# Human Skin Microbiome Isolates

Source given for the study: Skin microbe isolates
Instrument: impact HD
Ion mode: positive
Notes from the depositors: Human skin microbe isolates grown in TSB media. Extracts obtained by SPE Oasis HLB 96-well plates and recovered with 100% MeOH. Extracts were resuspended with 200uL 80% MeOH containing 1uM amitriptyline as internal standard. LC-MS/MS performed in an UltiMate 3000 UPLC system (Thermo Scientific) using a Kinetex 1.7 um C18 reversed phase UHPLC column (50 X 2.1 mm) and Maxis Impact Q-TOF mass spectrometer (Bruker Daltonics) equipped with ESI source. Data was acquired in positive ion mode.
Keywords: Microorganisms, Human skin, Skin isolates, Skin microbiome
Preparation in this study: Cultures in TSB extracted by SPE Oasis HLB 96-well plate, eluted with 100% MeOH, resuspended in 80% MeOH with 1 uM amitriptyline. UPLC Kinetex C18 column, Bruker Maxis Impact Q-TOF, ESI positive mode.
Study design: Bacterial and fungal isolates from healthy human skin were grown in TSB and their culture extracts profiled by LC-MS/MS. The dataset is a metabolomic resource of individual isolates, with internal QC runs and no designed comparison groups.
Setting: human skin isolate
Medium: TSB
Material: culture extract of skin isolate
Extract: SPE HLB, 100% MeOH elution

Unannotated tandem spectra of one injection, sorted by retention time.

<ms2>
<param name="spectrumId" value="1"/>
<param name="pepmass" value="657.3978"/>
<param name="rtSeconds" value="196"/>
<masses>459.2548 362.1873 361.1851 360.1818 298.1989 296.1831 264.1264 263.1231 199.1227 197.1068 195.0913 171.1248 169.1094 126.0255 70.0259</masses>
<heights>0.04 0.03 0.25 1.00 0.02 0.02 0.08 0.54 0.15 0.05 0.04 0.08 0.04 0.03 0.03</heights>
</ms2>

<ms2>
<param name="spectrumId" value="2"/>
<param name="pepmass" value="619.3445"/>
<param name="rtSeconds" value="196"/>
<masses>558.0152 541.0060 540.0038 477.9844 475.9897 455.9825 415.9653 413.9699 403.2620 393.9632 351.9505 331.9428 319.1734 318.1694 261.1438 233.1469 189.0648 120.0503</masses>
<heights>0.33 0.08 1.00 0.34 0.21 0.20 0.15 0.13 0.13 0.22 0.08 0.13 0.10 0.43 0.27 0.33 0.40 0.22</heights>
</ms2>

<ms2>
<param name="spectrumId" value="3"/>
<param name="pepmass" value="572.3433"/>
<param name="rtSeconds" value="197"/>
<masses>474.2741 473.2710 377.2178 376.2145 360.1821 279.1559 268.1496 263.1230 245.1111 217.1142 197.1070 183.1262 169.1093 159.0659 155.0554 126.0251 120.0502 70.0263</masses>
<heights>0.33 1.00 0.11 0.38 0.12 0.24 0.11 0.14 0.29 0.39 0.34 0.12 0.44 0.13 0.24 0.12 0.21 0.27</heights>
</ms2>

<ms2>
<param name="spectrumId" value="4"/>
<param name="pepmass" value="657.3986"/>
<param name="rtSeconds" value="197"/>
<masses>459.2528 362.1875 361.1853 360.1820 298.1988 264.1265 263.1236 199.1228 197.1068 195.0912 171.1250 169.1093 126.0249 120.0501 70.0261</masses>
<heights>0.04 0.03 0.25 1.00 0.02 0.09 0.52 0.15 0.05 0.04 0.09 0.04 0.03 0.03 0.04</heights>
</ms2>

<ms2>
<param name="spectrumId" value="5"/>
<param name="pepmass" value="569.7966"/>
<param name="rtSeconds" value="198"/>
<masses>474.2746 473.2713 377.2181 376.2142 360.1850 342.1715 279.1556 263.1233 245.1115 217.1138 211.1244 197.1071 183.1264 169.1091 155.0554 126.0248 120.0503 70.0262</masses>
<heights>0.19 1.00 0.04 0.28 0.06 0.05 0.10 0.16 0.15 0.13 0.07 0.36 0.04 0.35 0.05 0.06 0.06 0.09</heights>
</ms2>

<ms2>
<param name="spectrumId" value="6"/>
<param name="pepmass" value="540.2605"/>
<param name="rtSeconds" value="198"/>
<masses>360.1817 331.1508 298.1634 296.1838 278.1349 264.1260 263.1234 250.1379 230.0955 197.1070 171.0558 169.1094 155.0580 149.0700 131.0562 120.0499 119.0511 70.0259</masses>
<heights>0.68 0.13 0.15 0.24 0.17 0.18 1.00 0.16 0.31 0.41 0.11 0.28 0.11 0.14 0.12 0.14 0.13 0.19</heights>
</ms2>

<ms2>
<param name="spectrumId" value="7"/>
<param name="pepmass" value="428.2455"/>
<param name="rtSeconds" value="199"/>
<masses>398.2400 397.2369 395.2568 379.2256 369.2407 360.1816 299.1665 298.1630 296.1838 280.1518 264.1263 263.1232 199.0865 197.1070 171.0886 169.1094 72.0423 70.0262</masses>
<heights>0.25 0.99 0.19 0.11 0.24 0.31 0.18 1.00 0.46 0.22 0.15 0.84 0.45 0.52 0.25 0.30 0.10 0.36</heights>
</ms2>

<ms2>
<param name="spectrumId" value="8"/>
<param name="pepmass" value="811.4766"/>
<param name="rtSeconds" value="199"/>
<masses>811.4740 459.2552 453.2840 452.2809 425.2883 424.2856 361.1853 360.1820 354.2114 353.2086 325.2118 308.1843 263.1234 254.1338 226.1364 197.1072 169.1093 155.0555</masses>
<heights>0.06 0.04 0.05 0.18 0.04 0.14 0.23 1.00 0.04 0.22 0.14 0.04 0.21 0.14 0.05 0.05 0.05 0.05</heights>
</ms2>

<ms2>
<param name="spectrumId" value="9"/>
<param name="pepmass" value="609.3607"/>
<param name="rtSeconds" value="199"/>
<masses>478.2612 450.2662 380.1907 379.1884 352.1959 351.1927 267.1015 266.0983 238.1007 231.1527 229.1362 211.1248 184.1302 183.1263 183.0540 156.1128 120.0499 70.0260</masses>
<heights>0.07 0.09 0.08 0.29 0.24 1.00 0.07 0.53 0.06 0.04 0.05 0.05 0.05 0.41 0.05 0.04 0.04 0.11</heights>
</ms2>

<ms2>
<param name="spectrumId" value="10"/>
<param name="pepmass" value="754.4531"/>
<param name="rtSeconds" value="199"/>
<masses>754.4525 492.3148 459.2547 396.2606 395.2571 393.2425 367.2608 362.1883 361.1855 360.1822 297.1869 296.1837 264.1270 263.1236 198.1102 197.1070 169.1091</masses>
<heights>0.11 0.05 0.04 0.03 0.13 0.04 0.06 0.03 0.24 1.00 0.06 0.35 0.04 0.25 0.03 0.24 0.10</heights>
</ms2>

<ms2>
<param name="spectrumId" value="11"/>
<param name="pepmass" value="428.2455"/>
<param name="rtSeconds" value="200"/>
<masses>398.2400 397.2367 395.2571 379.2266 369.2407 360.1822 299.1663 298.1630 297.1850 296.1836 280.1514 264.1268 263.1233 199.0868 197.1072 171.0886 169.1093 70.0263</masses>
<heights>0.23 0.93 0.18 0.11 0.22 0.28 0.18 1.00 0.10 0.45 0.23 0.15 0.79 0.44 0.49 0.26 0.30 0.36</heights>
</ms2>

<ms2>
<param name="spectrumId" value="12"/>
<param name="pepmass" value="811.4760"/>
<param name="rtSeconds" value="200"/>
<masses>811.4749 459.2547 453.2838 452.2815 424.2853 407.2582 361.1851 360.1822 354.2112 353.2084 325.2125 308.1844 263.1237 254.1339 226.1361 197.1070 169.1092 155.0551</masses>
<heights>0.06 0.04 0.05 0.18 0.14 0.04 0.22 1.00 0.04 0.22 0.14 0.04 0.21 0.14 0.05 0.05 0.05 0.06</heights>
</ms2>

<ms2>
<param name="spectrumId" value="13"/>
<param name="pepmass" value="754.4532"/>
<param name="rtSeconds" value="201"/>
<masses>754.4539 492.3140 459.2549 396.2604 395.2579 393.2424 367.2620 362.1887 361.1853 360.1822 297.1863 296.1837 264.1271 263.1235 198.1098 197.1071 195.0909 169.1094</masses>
<heights>0.10 0.04 0.04 0.03 0.13 0.04 0.06 0.03 0.25 1.00 0.07 0.37 0.05 0.29 0.03 0.26 0.02 0.11</heights>
</ms2>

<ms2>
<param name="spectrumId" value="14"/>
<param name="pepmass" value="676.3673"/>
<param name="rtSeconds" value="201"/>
<masses>489.2850 488.2824 461.2899 460.2867 386.2353 376.1961 375.1938 347.1977 318.1700 273.1448 245.1480 228.1164 205.0762 189.0647 177.0786 171.0888 120.0501 86.0605</masses>
<heights>0.12 0.32 0.19 0.59 0.20 0.14 0.51 0.32 0.23 0.48 0.33 0.19 0.30 1.00 0.32 0.15 0.32 0.19</heights>
</ms2>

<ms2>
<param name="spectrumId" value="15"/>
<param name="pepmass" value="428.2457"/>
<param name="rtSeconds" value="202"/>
<masses>398.2394 397.2364 395.2568 379.2256 369.2402 360.1814 299.1659 298.1630 297.1850 296.1834 280.1514 264.1266 263.1231 199.0866 197.1071 171.0886 169.1092 70.0262</masses>
<heights>0.23 0.86 0.16 0.11 0.22 0.28 0.21 1.00 0.09 0.44 0.20 0.15 0.78 0.47 0.50 0.23 0.29 0.36</heights>
</ms2>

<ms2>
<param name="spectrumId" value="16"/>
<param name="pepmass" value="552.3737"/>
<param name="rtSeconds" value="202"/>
<masses>552.3729 439.2847 342.2278 325.2194 324.2161 306.2049 230.1393 229.1359 212.1268 211.1238 184.1295 183.1263 126.0248 86.0604 70.0262</masses>
<heights>0.08 0.04 0.05 0.03 0.10 0.04 0.16 1.00 0.08 0.50 0.05 0.39 0.02 0.06 0.09</heights>
</ms2>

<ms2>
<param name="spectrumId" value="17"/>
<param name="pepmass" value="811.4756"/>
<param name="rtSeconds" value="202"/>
<masses>811.4751 514.2630 453.2835 452.2808 425.2870 424.2842 361.1852 360.1820 354.2101 353.2080 325.2120 264.1271 263.1230 254.1339 226.1356 197.1069 169.1092 155.0557</masses>
<heights>0.07 0.05 0.04 0.18 0.04 0.13 0.23 1.00 0.04 0.21 0.14 0.04 0.22 0.14 0.05 0.05 0.06 0.08</heights>
</ms2>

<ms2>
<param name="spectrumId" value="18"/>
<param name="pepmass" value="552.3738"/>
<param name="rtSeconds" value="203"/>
<masses>552.3724 439.2844 342.2278 325.2189 324.2160 306.2051 230.1392 229.1359 212.1270 211.1238 184.1292 183.1263 126.0254 86.0604 70.0262</masses>
<heights>0.07 0.03 0.05 0.02 0.09 0.04 0.15 1.00 0.07 0.49 0.05 0.42 0.03 0.07 0.12</heights>
</ms2>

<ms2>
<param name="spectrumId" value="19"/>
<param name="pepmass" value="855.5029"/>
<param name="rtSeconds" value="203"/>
<masses>855.5009 497.3120 496.3092 478.2980 468.3136 459.2544 398.2405 397.2369 395.2567 369.2404 361.1847 360.1819 298.1627 296.1835 263.1232 199.0870 197.1070 169.1091</masses>
<heights>0.13 0.09 0.33 0.06 0.07 0.05 0.08 0.37 0.05 0.07 0.22 1.00 0.20 0.08 0.19 0.04 0.08 0.04</heights>
</ms2>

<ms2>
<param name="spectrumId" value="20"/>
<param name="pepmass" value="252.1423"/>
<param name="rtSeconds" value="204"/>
<masses>166.9999 164.0493 148.9846 147.0551 138.0622 130.9729 122.0373 121.0342 104.0246 103.0207 93.0364 91.0189 79.0163 77.0024</masses>
<heights>0.02 0.02 0.04 0.04 0.05 0.07 0.08 1.00 0.02 0.15 0.11 0.11 0.02 0.03</heights>
</ms2>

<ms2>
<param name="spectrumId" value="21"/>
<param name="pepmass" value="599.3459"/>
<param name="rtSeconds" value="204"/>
<masses>444.2372 397.2375 395.2561 361.1855 360.1818 296.1837 264.1257 263.1231 230.0966 229.1367 215.1201 197.1068 171.0514 169.1098 129.0712 120.0500 86.0608 70.0259</masses>
<heights>0.07 0.06 0.09 0.27 1.00 0.18 0.14 0.77 0.09 0.07 0.05 0.18 0.06 0.11 0.05 0.09 0.06 0.09</heights>
</ms2>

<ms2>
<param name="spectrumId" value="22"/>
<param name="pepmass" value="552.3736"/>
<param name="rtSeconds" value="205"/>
<masses>552.3732 439.2836 342.2282 324.2164 306.2055 230.1391 229.1360 212.1270 211.1240 184.1298 183.1262 126.0258 120.0500 98.0262 86.0606 70.0260</masses>
<heights>0.06 0.03 0.05 0.09 0.04 0.17 1.00 0.08 0.50 0.06 0.44 0.03 0.03 0.02 0.08 0.13</heights>
</ms2>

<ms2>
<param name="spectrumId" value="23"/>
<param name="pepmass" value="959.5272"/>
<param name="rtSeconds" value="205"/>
<masses>959.5242 790.4208 789.4158 772.4451 771.4426 753.4321 743.4473 658.3564 602.3363 601.3333 574.3414 573.3383 488.2465 460.2506 431.2228 403.2266 318.1328 189.0648</masses>
<heights>0.54 0.19 0.45 0.46 1.00 0.16 0.38 0.36 0.24 0.75 0.14 0.47 0.35 0.19 0.31 0.17 0.37 0.30</heights>
</ms2>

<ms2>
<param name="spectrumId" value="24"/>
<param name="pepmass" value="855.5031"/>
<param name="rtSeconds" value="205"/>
<masses>855.5015 497.3123 496.3083 478.2989 468.3130 459.2537 398.2398 397.2377 395.2564 369.2415 361.1847 360.1822 298.1631 296.1827 263.1232 199.0864 197.1070 169.1089</masses>
<heights>0.14 0.08 0.24 0.05 0.06 0.04 0.06 0.23 0.04 0.05 0.20 1.00 0.12 0.08 0.20 0.05 0.09 0.05</heights>
</ms2>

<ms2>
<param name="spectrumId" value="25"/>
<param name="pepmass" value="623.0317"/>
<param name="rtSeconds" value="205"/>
<masses>623.0312 558.0143 541.0056 540.0034 477.9847 475.9885 457.9789 455.9816 415.9649 413.9696 393.9627 351.9492 331.9423 289.9289 287.9341 283.1513 229.1356 158.0918</masses>
<heights>0.87 0.34 0.10 1.00 0.39 0.23 0.06 0.19 0.14 0.14 0.22 0.09 0.12 0.07 0.05 0.06 0.14 0.12</heights>
</ms2>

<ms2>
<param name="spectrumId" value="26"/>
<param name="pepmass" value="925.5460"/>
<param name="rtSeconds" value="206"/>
<masses>908.5387 907.5346 567.3550 566.3527 549.3453 548.3422 467.2815 459.2545 450.2744 449.2710 421.2735 368.2078 361.1851 360.1824 350.1983 263.1237 251.1223 223.1245</masses>
<heights>0.05 0.09 0.04 0.13 0.21 0.66 0.10 0.05 0.10 0.42 0.04 0.04 0.23 1.00 0.15 0.15 0.09 0.05</heights>
</ms2>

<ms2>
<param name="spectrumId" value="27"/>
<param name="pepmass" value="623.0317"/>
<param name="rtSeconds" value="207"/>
<masses>623.0319 558.0151 541.0070 540.0037 477.9842 475.9895 457.9777 455.9821 415.9655 413.9703 393.9626 351.9502 331.9433 289.9296 287.9335 269.9219 229.1363 158.0918</masses>
<heights>0.84 0.33 0.10 1.00 0.37 0.21 0.06 0.21 0.14 0.15 0.23 0.08 0.13 0.07 0.05 0.05 0.08 0.05</heights>
</ms2>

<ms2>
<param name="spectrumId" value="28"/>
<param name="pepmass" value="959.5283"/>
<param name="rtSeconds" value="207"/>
<masses>959.5278 790.4199 789.4208 788.4334 772.4435 771.4419 743.4468 658.3558 602.3389 601.3336 573.3397 488.2461 460.2542 431.2223 360.1811 318.1311 189.0647 120.0509</masses>
<heights>0.51 0.18 0.35 0.18 0.37 1.00 0.35 0.32 0.18 0.62 0.39 0.29 0.25 0.22 0.18 0.34 0.30 0.26</heights>
</ms2>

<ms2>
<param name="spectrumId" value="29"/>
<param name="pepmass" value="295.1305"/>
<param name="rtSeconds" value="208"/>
<masses>223.1117 222.1081 205.0795 204.0684 131.0428 130.0360 121.0535 120.0502 113.0032 103.0208 91.0190 85.0043</masses>
<heights>0.03 0.16 0.03 0.02 0.05 0.15 0.08 1.00 0.10 0.12 0.04 0.03</heights>
</ms2>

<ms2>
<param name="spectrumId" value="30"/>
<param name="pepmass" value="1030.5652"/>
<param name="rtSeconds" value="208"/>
<masses>1030.5652 843.4842 842.4819 814.4878 790.4239 789.4167 729.3951 672.3743 601.3344 573.3369 559.2884 488.2465 431.2245 360.1820 318.1329 189.0648 188.0805 171.0515</masses>
<heights>1.00 0.36 0.84 0.21 0.11 0.26 0.25 0.27 0.35 0.21 0.20 0.12 0.18 0.11 0.20 0.18 0.11 0.11</heights>
</ms2>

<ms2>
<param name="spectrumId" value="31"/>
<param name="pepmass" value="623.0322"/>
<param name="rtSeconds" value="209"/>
<masses>623.0319 558.0141 541.0056 540.0038 477.9850 475.9904 457.9780 455.9821 415.9665 413.9703 393.9630 351.9500 331.9421 290.9129 289.9302 269.9216 229.1356 156.1119</masses>
<heights>0.89 0.32 0.09 1.00 0.38 0.22 0.07 0.19 0.14 0.13 0.22 0.08 0.12 0.05 0.07 0.05 0.07 0.07</heights>
</ms2>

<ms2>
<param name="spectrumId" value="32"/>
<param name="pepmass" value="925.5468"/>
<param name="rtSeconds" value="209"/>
<masses>907.5342 566.3508 550.3461 549.3444 548.3417 467.2814 464.2457 459.2563 450.2748 449.2704 361.1857 360.1821 350.1971 263.1237 251.1207 223.1244 189.0654 120.0500</masses>
<heights>0.06 0.07 0.04 0.18 0.53 0.06 0.05 0.06 0.09 0.33 0.20 1.00 0.14 0.17 0.08 0.04 0.04 0.05</heights>
</ms2>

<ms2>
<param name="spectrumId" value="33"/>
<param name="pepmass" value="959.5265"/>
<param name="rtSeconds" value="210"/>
<masses>959.5259 790.4207 789.4180 772.4467 771.4435 744.4506 743.4474 658.3555 602.3365 601.3337 573.3393 488.2465 460.2510 431.2233 403.2268 318.1327 189.0647 171.0522</masses>
<heights>0.60 0.24 0.54 0.48 1.00 0.14 0.35 0.29 0.21 0.64 0.47 0.37 0.17 0.25 0.15 0.34 0.23 0.14</heights>
</ms2>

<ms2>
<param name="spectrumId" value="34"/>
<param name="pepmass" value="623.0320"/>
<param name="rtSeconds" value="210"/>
<masses>623.0316 558.0144 541.0062 540.0038 477.9852 475.9889 457.9772 455.9824 415.9656 413.9705 393.9633 373.9550 351.9501 331.9423 289.9297 281.1703 229.1364 156.1124</masses>
<heights>0.91 0.30 0.08 1.00 0.37 0.20 0.06 0.18 0.13 0.13 0.21 0.05 0.08 0.11 0.07 0.05 0.13 0.15</heights>
</ms2>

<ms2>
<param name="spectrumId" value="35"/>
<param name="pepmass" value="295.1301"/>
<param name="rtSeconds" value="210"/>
<masses>267.1362 223.1125 222.1080 205.0809 193.0794 165.0664 131.0448 130.0353 123.0140 121.0539 120.0503 113.0028 110.0397 109.0328 105.0361 103.0215 95.0124 91.0181</masses>
<heights>0.03 0.03 0.19 0.03 0.02 0.06 0.07 0.15 0.03 0.05 1.00 0.23 0.02 0.02 0.04 0.09 0.03 0.06</heights>
</ms2>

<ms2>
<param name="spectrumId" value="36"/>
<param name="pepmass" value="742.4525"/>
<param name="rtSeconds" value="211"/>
<masses>742.4513 625.3700 597.3768 512.2829 484.2872 442.3038 441.3005 399.1954 371.2000 324.2167 302.1376 284.1239 231.1518 211.1242 183.1263 155.0557 127.0570 120.0502</masses>
<heights>0.35 0.30 0.20 0.32 0.31 0.26 0.80 0.29 0.19 0.42 0.24 0.27 0.33 1.00 0.87 0.54 0.23 0.25</heights>
</ms2>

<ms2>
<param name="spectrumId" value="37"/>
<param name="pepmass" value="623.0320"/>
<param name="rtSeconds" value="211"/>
<masses>623.0314 558.0150 541.0067 540.0033 478.9815 477.9842 475.9885 457.9773 455.9820 415.9654 413.9698 393.9623 351.9499 331.9432 289.9297 269.9214 229.1360 156.1123</masses>
<heights>0.91 0.33 0.09 1.00 0.04 0.42 0.23 0.08 0.21 0.15 0.15 0.24 0.08 0.13 0.08 0.05 0.09 0.10</heights>
</ms2>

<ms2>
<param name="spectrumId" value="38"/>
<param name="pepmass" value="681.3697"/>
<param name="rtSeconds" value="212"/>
<masses>510.8004 441.3013 316.1389 251.1334 245.1100 231.1515 230.1393 229.1363 217.0626 211.1241 189.0648 185.1423 183.1263 171.0522 120.0498 110.0391 86.0605 70.0265</masses>
<heights>0.08 0.10 0.07 0.06 0.06 0.11 0.16 1.00 0.21 0.12 0.11 0.08 0.11 0.08 0.05 0.06 0.10 0.07</heights>
</ms2>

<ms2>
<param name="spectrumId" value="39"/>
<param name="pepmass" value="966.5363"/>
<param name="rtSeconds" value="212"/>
<masses>608.3469 607.3461 509.2791 508.2721 480.2781 459.2565 410.2027 409.2017 381.2051 362.1886 361.1855 360.1824 264.1266 263.1240 189.0645 171.0531 169.1099 120.0508</masses>
<heights>0.03 0.08 0.04 0.21 0.05 0.05 0.04 0.16 0.05 0.03 0.21 1.00 0.03 0.15 0.03 0.02 0.04 0.03</heights>
</ms2>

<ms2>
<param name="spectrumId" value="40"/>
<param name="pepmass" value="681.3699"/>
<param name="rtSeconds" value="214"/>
<masses>510.7972 360.1825 263.1254 231.1519 230.1382 229.1359 217.0594 211.1253 189.0646 185.1428 183.1264 182.0956 171.0531 155.0564 129.0731 120.0500 86.0604 70.0261</masses>
<heights>0.14 0.17 0.16 0.15 0.14 1.00 0.11 0.17 0.13 0.13 0.13 0.10 0.16 0.13 0.16 0.25 0.21 0.22</heights>
</ms2>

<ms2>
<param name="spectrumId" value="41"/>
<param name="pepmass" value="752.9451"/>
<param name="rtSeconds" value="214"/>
<masses>751.4368 638.3506 459.2536 362.1880 361.1855 360.1819 308.1845 264.1267 263.1234 211.1239 197.1070 195.0906 183.1267 70.0263</masses>
<heights>0.05 0.04 0.03 0.04 0.25 1.00 0.02 0.05 0.36 0.03 0.03 0.03 0.02 0.03</heights>
</ms2>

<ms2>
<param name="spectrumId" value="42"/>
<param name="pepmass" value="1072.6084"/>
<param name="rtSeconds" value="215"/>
<masses>1072.5996 885.5322 884.5312 856.5362 789.4202 771.4444 737.4203 719.4132 714.4210 602.3364 601.3355 574.3387 573.3390 488.2470 431.2238 336.1431 318.1323 189.0652</masses>
<heights>1.00 0.36 0.72 0.15 0.38 0.24 0.36 0.14 0.34 0.19 0.59 0.14 0.35 0.23 0.25 0.21 0.18 0.28</heights>
</ms2>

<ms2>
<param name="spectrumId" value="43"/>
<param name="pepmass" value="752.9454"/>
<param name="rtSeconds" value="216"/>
<masses>751.4401 638.3516 537.2997 459.2546 362.1878 361.1857 360.1818 308.1847 264.1263 263.1232 211.1238 197.1076 195.0908</masses>
<heights>0.05 0.04 0.02 0.03 0.04 0.24 1.00 0.02 0.06 0.32 0.02 0.02 0.02</heights>
</ms2>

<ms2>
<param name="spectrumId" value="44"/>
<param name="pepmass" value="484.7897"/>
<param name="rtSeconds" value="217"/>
<masses>473.2712 398.2397 397.2371 395.2572 369.2411 342.1698 298.1618 297.1747 296.1836 279.1564 217.1134 199.0867 197.1074 169.1094 132.0722 120.0502 86.0608 70.0261</masses>
<heights>0.21 0.25 1.00 0.20 0.21 0.19 0.78 0.19 0.41 0.19 0.17 0.26 0.37 0.19 0.25 0.29 0.22 0.41</heights>
</ms2>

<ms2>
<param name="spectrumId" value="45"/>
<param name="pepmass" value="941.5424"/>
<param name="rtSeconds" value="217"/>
<masses>941.5403 731.4595 730.9560 730.3799 441.3033 421.1654 361.1853 360.1820 292.1160 231.1512 229.1357 211.1237 197.1075 189.0645 181.0747 169.1090 136.0482 120.0495</masses>
<heights>0.62 0.25 0.24 0.20 0.25 0.56 0.24 1.00 0.53 0.22 0.18 0.21 0.22 0.29 0.24 0.24 0.36 0.26</heights>
</ms2>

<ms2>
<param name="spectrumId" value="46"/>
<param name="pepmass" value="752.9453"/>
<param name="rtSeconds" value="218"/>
<masses>751.4373 638.3505 537.3013 459.2548 362.1884 361.1855 360.1819 308.1845 264.1266 263.1230 211.1238 197.1062 195.0917 189.0649 183.1265 126.0255 70.0263</masses>
<heights>0.04 0.04 0.03 0.02 0.04 0.25 1.00 0.03 0.06 0.34 0.04 0.03 0.03 0.02 0.02 0.02 0.03</heights>
</ms2>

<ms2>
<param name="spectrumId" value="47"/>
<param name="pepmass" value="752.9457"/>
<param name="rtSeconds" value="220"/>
<masses>751.4324 638.3500 459.2556 409.2339 362.1882 361.1851 360.1818 308.1833 264.1268 263.1231 211.1243 197.1055 195.0911 189.0649 120.0506 70.0257</masses>
<heights>0.05 0.04 0.03 0.02 0.05 0.26 1.00 0.03 0.06 0.32 0.02 0.04 0.02 0.05 0.03 0.04</heights>
</ms2>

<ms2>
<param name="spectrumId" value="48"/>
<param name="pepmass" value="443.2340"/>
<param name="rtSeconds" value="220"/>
<masses>443.2330 441.2187 440.2538 425.2215 422.2439 335.2089 310.1044 292.0938 260.0802 259.0771 245.0975 235.1119 225.0618 190.0972 129.0724 120.0501 110.0390 70.0265</masses>
<heights>1.00 0.47 0.18 0.33 0.12 0.14 0.12 0.12 0.11 0.82 0.20 0.18 0.10 0.13 0.14 0.12 0.12 0.10</heights>
</ms2>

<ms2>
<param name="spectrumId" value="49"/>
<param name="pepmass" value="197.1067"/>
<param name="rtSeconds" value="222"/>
<masses>197.1059 180.0775 169.1095 155.0548 154.0473 153.0408 151.0962 148.9854 141.1099 126.0489 125.0829 124.0828 111.9929 100.0406 98.9420 98.0252 72.0418 70.0264</masses>
<heights>0.38 0.11 0.45 0.12 1.00 0.11 0.07 0.07 0.13 0.08 0.10 0.40 0.08 0.11 0.16 0.64 0.12 0.51</heights>
</ms2>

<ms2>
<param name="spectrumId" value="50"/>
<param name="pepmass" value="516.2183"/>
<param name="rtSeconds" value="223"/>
<masses>516.2183 507.7152 507.2120 501.2109 498.2023 494.7106 494.2044 263.1230 226.1365 171.0542 169.1077 169.0743 136.0477 129.0725 120.0504 110.0385 86.0599 70.0263</masses>
<heights>1.00 0.24 0.27 0.14 0.25 0.21 0.17 0.25 0.21 0.20 0.13 0.15 0.38 0.20 0.38 0.22 0.22 0.27</heights>
</ms2>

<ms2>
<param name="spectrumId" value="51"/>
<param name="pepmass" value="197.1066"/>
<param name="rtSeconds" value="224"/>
<masses>197.1078 180.0788 169.1084 154.0477 153.0380 150.9413 141.1098 134.9665 132.9272 124.0825 112.0774 111.9962 100.0417 98.9415 98.0266 91.0187 72.0416 70.0263</masses>
<heights>0.37 0.07 0.20 1.00 0.22 0.06 0.09 0.05 0.09 0.34 0.06 0.08 0.05 0.12 0.58 0.06 0.09 0.44</heights>
</ms2>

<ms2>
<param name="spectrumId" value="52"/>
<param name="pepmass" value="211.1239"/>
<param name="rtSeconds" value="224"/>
<masses>211.1236 185.0498 183.1251 167.0369 166.0961 155.1293 154.0479 153.0406 140.0206 138.1002 127.0573 122.9923 114.0603 111.9943 110.0294 98.0255 86.0593 70.0256</masses>
<heights>0.62 0.08 0.40 0.16 0.16 0.22 1.00 0.16 0.10 0.89 0.08 0.12 0.22 0.11 0.12 0.71 0.32 0.61</heights>
</ms2>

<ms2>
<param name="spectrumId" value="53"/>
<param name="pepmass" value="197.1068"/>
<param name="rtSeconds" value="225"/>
<masses>197.1058 195.0899 180.0820 179.0947 169.1091 155.0527 154.0479 153.0381 141.1124 141.0417 134.9675 124.0816 111.9941 100.0426 98.9418 98.0260 72.0432 70.0261</masses>
<heights>0.37 0.12 0.08 0.09 0.36 0.08 1.00 0.16 0.21 0.08 0.08 0.58 0.10 0.10 0.11 0.49 0.12 0.50</heights>
</ms2>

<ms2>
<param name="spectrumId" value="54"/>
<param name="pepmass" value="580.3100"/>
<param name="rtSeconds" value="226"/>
<masses>424.2060 338.1242 263.1241 239.1265 231.1512 213.0691 197.1096 189.0648 182.0940 169.1093 167.0604 164.0825 145.0733 135.0148 129.0729 120.0497 86.0601 70.0266</masses>
<heights>0.17 0.18 0.21 0.33 0.21 0.17 0.19 0.26 1.00 0.66 0.18 0.17 0.18 0.36 0.28 0.35 0.53 0.34</heights>
</ms2>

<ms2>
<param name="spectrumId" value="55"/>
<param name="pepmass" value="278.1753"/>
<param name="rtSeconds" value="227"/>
<masses>278.1753 233.1141 218.0893 217.0811 205.0800 204.0719 203.0645 193.0782 192.0694 191.0633 179.0619 178.0544 155.0595 129.0404 117.0388 115.0227 105.0370 91.0190</masses>
<heights>0.31 0.67 0.65 0.13 0.52 0.33 0.35 0.16 0.27 1.00 0.37 0.29 0.39 0.25 0.66 0.14 0.52 0.47</heights>
</ms2>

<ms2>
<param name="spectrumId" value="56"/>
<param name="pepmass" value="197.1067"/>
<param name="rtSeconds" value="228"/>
<masses>197.1064 195.0930 169.1091 155.0504 154.0472 153.0390 150.9400 141.1130 132.9300 124.9900 124.0811 111.9931 109.0467 100.0424 98.9421 98.0264 72.0426 70.0265</masses>
<heights>0.62 0.08 0.48 0.14 1.00 0.19 0.10 0.09 0.07 0.06 0.55 0.08 0.07 0.14 0.17 0.69 0.20 0.41</heights>
</ms2>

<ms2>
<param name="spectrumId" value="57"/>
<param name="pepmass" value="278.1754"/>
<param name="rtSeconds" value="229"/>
<masses>278.1752 251.0649 233.1139 218.0893 205.0798 204.0716 203.0644 193.0782 192.0692 191.0630 179.0616 178.0540 155.0593 129.0402 117.0390 115.0227 105.0369 91.0190</masses>
<heights>0.27 0.15 0.62 0.62 0.51 0.37 0.32 0.12 0.23 1.00 0.38 0.30 0.35 0.23 0.61 0.13 0.55 0.44</heights>
</ms2>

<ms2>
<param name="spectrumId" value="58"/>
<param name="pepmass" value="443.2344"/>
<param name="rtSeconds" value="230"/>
<masses>443.2339 441.2188 332.1829 331.1782 261.0904 259.0761 249.1264 236.1130 235.1103 233.0961 207.1151 205.0627 185.0474 182.0937 149.0324 129.0734 120.0510 104.9961</masses>
<heights>1.00 0.72 0.11 0.05 0.12 0.32 0.19 0.08 0.24 0.06 0.05 0.10 0.05 0.07 0.05 0.06 0.06 0.06</heights>
</ms2>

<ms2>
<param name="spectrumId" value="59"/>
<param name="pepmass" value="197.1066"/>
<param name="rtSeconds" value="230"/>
<masses>197.1060 169.1083 155.0535 154.0470 153.0384 141.1127 137.0447 136.9885 130.9708 124.9887 124.0821 116.9540 109.0561 100.0417 98.9427 98.0258 72.0432 70.0258</masses>
<heights>0.41 0.23 0.07 1.00 0.13 0.10 0.06 0.05 0.09 0.08 0.50 0.06 0.06 0.19 0.06 0.39 0.19 0.31</heights>
</ms2>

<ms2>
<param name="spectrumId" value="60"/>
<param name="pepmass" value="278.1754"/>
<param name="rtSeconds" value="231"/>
<masses>278.1752 233.1139 218.0892 217.0810 205.0799 204.0716 203.0637 193.0780 192.0691 191.0631 179.0616 178.0541 155.0592 129.0399 117.0388 115.0228 105.0369 91.0191</masses>
<heights>0.27 0.63 0.63 0.13 0.49 0.31 0.33 0.15 0.26 1.00 0.35 0.32 0.39 0.24 0.65 0.14 0.57 0.48</heights>
</ms2>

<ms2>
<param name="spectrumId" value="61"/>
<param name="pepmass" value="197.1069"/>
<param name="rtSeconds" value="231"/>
<masses>197.1069 195.0889 180.0801 169.1106 154.0471 153.0395 150.9425 149.0792 141.1107 137.0422 136.9893 127.0593 124.0816 100.0417 98.9413 98.0261 72.0428 70.0257</masses>
<heights>0.44 0.07 0.05 0.33 1.00 0.13 0.05 0.06 0.14 0.09 0.06 0.06 0.55 0.10 0.09 0.56 0.09 0.17</heights>
</ms2>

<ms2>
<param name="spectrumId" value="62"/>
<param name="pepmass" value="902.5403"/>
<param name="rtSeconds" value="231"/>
<masses>902.5391 899.4135 827.5146 714.4167 507.2592 506.2571 432.2279 431.2214 403.2265 369.2770 319.1356 318.1317 284.1819 261.1440 227.1571 199.1597 171.0524 120.0503</masses>
<heights>0.52 0.07 0.06 0.07 0.29 1.00 0.05 0.25 0.14 0.09 0.07 0.41 0.24 0.06 0.09 0.05 0.12 0.08</heights>
</ms2>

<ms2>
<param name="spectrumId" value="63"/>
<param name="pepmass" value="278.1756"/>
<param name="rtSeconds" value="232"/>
<masses>278.1747 251.0646 233.1134 219.0929 218.0887 205.0796 204.0722 203.0651 193.0795 192.0691 191.0639 179.0625 178.0543 155.0591 129.0408 117.0393 105.0371 91.0191</masses>
<heights>0.31 0.27 0.57 0.16 0.80 0.62 0.33 0.35 0.20 0.27 1.00 0.33 0.29 0.44 0.24 0.63 0.52 0.58</heights>
</ms2>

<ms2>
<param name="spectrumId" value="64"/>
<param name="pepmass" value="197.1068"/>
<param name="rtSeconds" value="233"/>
<masses>197.1076 195.0904 170.1144 169.1084 154.0473 153.0386 141.1117 132.9285 130.9713 128.0332 124.9896 124.0828 123.0589 100.0412 98.9405 98.0267 72.0421 70.0265</masses>
<heights>0.36 0.06 0.07 0.25 1.00 0.19 0.07 0.06 0.07 0.07 0.06 0.48 0.06 0.06 0.12 0.40 0.12 0.50</heights>
</ms2>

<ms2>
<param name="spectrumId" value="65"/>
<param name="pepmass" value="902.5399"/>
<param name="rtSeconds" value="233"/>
<masses>902.5394 507.2584 506.2575 450.2356 449.2337 441.2189 431.2240 426.2987 403.2291 341.2078 318.1337 284.1820 279.1543 189.0634 171.0532 155.0568 120.0498 86.0608</masses>
<heights>0.64 0.27 0.95 0.32 1.00 0.13 0.37 0.20 0.18 0.20 0.54 0.23 0.16 0.18 0.38 0.14 0.26 0.16</heights>
</ms2>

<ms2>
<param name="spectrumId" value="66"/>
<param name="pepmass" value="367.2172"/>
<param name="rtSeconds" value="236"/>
<masses>209.1110 195.0950 183.0938 181.0772 171.0924 169.0759 167.0604 157.0749 155.0591 145.0736 143.0578 141.0425 133.0360 131.0567 129.0406 117.0386 105.0372 91.0191</masses>
<heights>0.41 0.46 0.59 0.69 0.41 0.75 0.78 0.58 1.00 0.58 0.81 0.54 0.55 1.00 0.92 0.66 0.97 0.69</heights>
</ms2>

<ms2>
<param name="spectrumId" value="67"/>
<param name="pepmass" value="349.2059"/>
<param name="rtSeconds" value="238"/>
<masses>234.9947 234.1299 216.9824 198.9702 183.0936 181.0773 176.9836 167.0600 158.9712 156.0649 155.0601 143.0573 131.0557 129.0401 120.0352 117.0401 116.9546 98.9418</masses>
<heights>0.59 0.33 0.51 0.31 0.29 0.40 0.38 0.39 0.57 0.31 0.46 0.39 0.42 0.59 0.44 0.48 0.40 1.00</heights>
</ms2>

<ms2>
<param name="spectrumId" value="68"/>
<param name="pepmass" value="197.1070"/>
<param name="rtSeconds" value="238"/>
<masses>197.1066 195.0920 169.1094 155.0529 154.0476 153.0402 142.0964 141.1102 141.0390 135.0639 124.0824 100.0431 99.0287 98.9405 98.0256 92.9850 72.0416 70.0250</masses>
<heights>0.24 0.05 0.11 0.09 1.00 0.21 0.05 0.12 0.04 0.04 0.36 0.04 0.04 0.13 0.44 0.05 0.18 0.25</heights>
</ms2>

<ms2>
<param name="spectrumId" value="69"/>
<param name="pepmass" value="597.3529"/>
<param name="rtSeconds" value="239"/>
<masses>267.1230 216.1261 215.1234 206.0966 197.1106 183.0971 182.0941 173.1087 171.0925 169.0759 165.0661 164.0818 157.0753 145.0737 136.0835 135.0153 133.0723 119.0543</masses>
<heights>0.14 0.19 0.72 0.21 0.31 0.15 1.00 0.23 0.16 0.13 0.16 0.17 0.60 0.20 0.17 0.14 0.19 0.22</heights>
</ms2>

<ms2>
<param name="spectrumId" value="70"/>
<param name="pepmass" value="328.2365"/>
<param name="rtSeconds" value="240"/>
<masses>213.0458 195.0340 186.0454 185.0484 182.0943 167.0357 145.0752 136.0855 135.0905 129.0718 120.0480 120.0342 119.0568 117.0366 106.0168 102.0226 81.0330 74.0241</masses>
<heights>0.31 0.21 0.10 1.00 0.19 0.36 0.08 0.08 0.07 0.08 0.08 0.12 0.08 0.07 0.09 0.17 0.08 0.09</heights>
</ms2>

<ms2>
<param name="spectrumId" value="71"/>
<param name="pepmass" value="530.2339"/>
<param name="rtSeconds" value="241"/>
<masses>530.2340 522.2281 521.7282 521.2283 516.7369 516.2359 515.7291 515.2280 512.7195 512.2224 508.7218 508.2209 506.7219 506.2224 499.7149 499.2177 490.7066 423.2061</masses>
<heights>1.00 0.10 0.23 0.28 0.04 0.06 0.04 0.08 0.08 0.08 0.07 0.11 0.04 0.04 0.06 0.07 0.04 0.04</heights>
</ms2>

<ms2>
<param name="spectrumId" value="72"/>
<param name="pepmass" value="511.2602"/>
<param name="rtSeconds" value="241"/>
<masses>340.2488 286.0893 285.2395 278.0979 261.0708 250.1024 233.0733 217.0624 209.1696 199.0502 189.0646 185.1867 184.1832 171.0519 137.0508 136.0472 102.0215 87.0196</masses>
<heights>0.13 0.09 0.09 0.13 0.09 0.15 0.14 0.12 0.18 0.10 0.11 0.13 1.00 0.10 0.11 0.95 0.11 0.10</heights>
</ms2>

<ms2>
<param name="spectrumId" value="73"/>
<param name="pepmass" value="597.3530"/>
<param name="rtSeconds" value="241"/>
<masses>503.3095 221.1135 215.1229 206.0955 197.1109 183.0966 182.0945 173.1077 171.0928 165.0662 164.0818 162.0665 157.0753 145.0736 136.0831 133.0721 131.0564 119.0552</masses>
<heights>0.17 0.15 0.50 0.13 0.27 0.17 1.00 0.16 0.13 0.18 0.17 0.13 0.46 0.23 0.22 0.14 0.14 0.20</heights>
</ms2>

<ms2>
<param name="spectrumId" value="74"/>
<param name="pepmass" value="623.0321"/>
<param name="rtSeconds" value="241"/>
<masses>623.0319 558.0142 541.0069 540.0038 477.9846 475.9896 457.9777 455.9824 415.9653 413.9699 393.9629 353.9456 351.9500 333.9368 331.9430 329.9461 290.9139 289.9297</masses>
<heights>0.89 0.32 0.09 1.00 0.38 0.21 0.06 0.20 0.13 0.13 0.21 0.05 0.08 0.04 0.12 0.04 0.04 0.06</heights>
</ms2>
